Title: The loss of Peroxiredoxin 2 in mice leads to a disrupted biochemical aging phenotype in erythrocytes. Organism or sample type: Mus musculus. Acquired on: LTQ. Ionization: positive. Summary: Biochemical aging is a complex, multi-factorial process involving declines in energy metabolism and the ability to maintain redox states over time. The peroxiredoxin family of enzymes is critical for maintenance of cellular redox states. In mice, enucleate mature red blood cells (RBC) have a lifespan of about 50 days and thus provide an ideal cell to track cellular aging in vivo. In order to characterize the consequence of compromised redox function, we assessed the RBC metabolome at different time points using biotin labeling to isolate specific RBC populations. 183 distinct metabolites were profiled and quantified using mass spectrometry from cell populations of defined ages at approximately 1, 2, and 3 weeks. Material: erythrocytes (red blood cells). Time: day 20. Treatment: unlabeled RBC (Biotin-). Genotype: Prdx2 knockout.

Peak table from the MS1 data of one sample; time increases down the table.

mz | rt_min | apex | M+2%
333.6 | 1.36 | 3.6e4 | -
240.2 | 1.36 | 1.9e4 | -
347.2 | 1.36 | 1.3e4 | -
267.0 | 1.36 | 1.2e4 | -
315.0 | 1.37 | 1.7e4 | -
241.2 | 1.38 | 5.0e4 | -
344.1 | 1.38 | 1.1e4 | -
544.2 | 1.38 | 1.1e4 | -
394.4 | 1.39 | 5.5e4 | -
262.1 | 1.39 | 3.9e4 | -
329.2 | 1.39 | 2.0e4 | -
775.1 | 1.39 | 1.7e4 | -
233.2 | 1.39 | 1.5e4 | -
410.2 | 1.39 | 1.4e4 | -
238.1 | 1.40 | 8.5e4 | -
164.0 | 1.40 | 4.2e4 | -
204.1 | 1.40 | 2.3e4 | -
328.2 | 1.40 | 2.0e4 | -
232.1 | 1.40 | 2.0e4 | -
572.2 | 1.40 | 1.1e4 | -
226.1 | 1.41 | 1.9e4 | -
366.2 | 1.42 | 2.8e4 | -
410.8 | 1.42 | 1.8e4 | -
222.0 | 1.43 | 1.5e4 | -
288.1 | 1.43 | 1.2e4 | -
176.1 | 1.44 | 2.8e4 | -
268.1 | 1.44 | 3.5e4 | -
313.0 | 1.44 | 1.6e4 | -
314.1 | 1.44 | 1.2e4 | -
168.1 | 1.45 | 6.6e4 | -
205.1 | 1.45 | 4.0e4 | -
329.8 | 1.45 | 2.0e4 | -
278.3 | 1.45 | 1.5e4 | -
180.1 | 1.47 | 4.8e4 | -
394.4 | 1.47 | 4.3e4 | -
144.1 | 1.47 | 1.3e4 | -
126.2 | 1.47 | 1.2e4 | -
121.1 | 1.48 | 5.6e4 | -
198.0 | 1.48 | 5.2e4 | -
177.1 | 1.48 | 3.5e4 | -
165.0 | 1.48 | 2.3e4 | -
411.4 | 1.48 | 2.2e4 | -
336.3 | 1.48 | 2.0e4 | -
412.2 | 1.49 | 1.1e4 | -
157.1 | 1.50 | 3.9e4 | -
366.2 | 1.50 | 2.4e4 | -
303.0 | 1.50 | 2.2e4 | -
291.1 | 1.50 | 1.4e4 | -
447.1 | 1.50 | 1.3e4 | -
272.0 | 1.50 | 1.3e4 | -
297.1 | 1.50 | 1.1e4 | -
266.0 | 1.51 | 4.5e4 | -
285.0 | 1.51 | 4.5e4 | -
283.1 | 1.51 | 3.2e4 | -
536.6 | 1.51 | 2.4e4 | -
237.1 | 1.51 | 1.9e4 | -
590.4 | 1.51 | 1.8e4 | -
369.0 | 1.51 | 1.8e4 | -
535.7 | 1.51 | 1.5e4 | -
248.0 | 1.51 | 1.4e4 | -
360.6 | 1.51 | 1.3e4 | -
494.9 | 1.51 | 1.3e4 | -
327.3 | 1.51 | 1.3e4 | -
392.2 | 1.51 | 1.2e4 | -
593.8 | 1.51 | 1.1e4 | -
403.0 | 1.52 | 5.2e4 | -
528.2 | 1.52 | 4.6e4 | -
322.1 | 1.52 | 2.0e4 | -
525.8 | 1.52 | 1.9e4 | -
402.3 | 1.52 | 1.6e4 | -
350.9 | 1.52 | 1.6e4 | -
280.0 | 1.52 | 1.5e4 | -
314.7 | 1.52 | 1.4e4 | -
458.2 | 1.52 | 1.2e4 | -
537.0 | 1.52 | 1.2e4 | -
296.1 | 1.52 | 1.1e4 | -
236.0 | 1.52 | 1.7e4 | -
265.1 | 1.52 | 1.2e4 | -
412.7 | 1.52 | 1.2e4 | -
262.2 | 1.53 | 8.6e4 | -
194.1 | 1.53 | 3.1e4 | -
526.9 | 1.53 | 1.1e4 | -
325.3 | 1.55 | 1.5e4 | -
249.0 | 1.55 | 1.1e4 | -
336.5 | 1.56 | 1.6e4 | -
256.1 | 1.56 | 1.1e4 | -
354.2 | 1.56 | 2.5e4 | -
278.1 | 1.56 | 1.1e4 | -
122.2 | 1.57 | 1.8e4 | -
208.1 | 1.57 | 1.6e4 | -
411.1 | 1.58 | 2.4e4 | -
189.1 | 1.58 | 2.3e4 | -
121.1 | 1.60 | 5.9e4 | -
226.1 | 1.61 | 1.7e4 | -
162.1 | 1.63 | 2.2e4 | -
336.9 | 1.64 | 7.3e4 | 11
645.1 | 1.64 | 2.8e4 | 15
182.1 | 1.65 | 6.9e4 | -
302.2 | 1.65 | 1.5e4 | -
313.0 | 1.65 | 1.4e4 | -
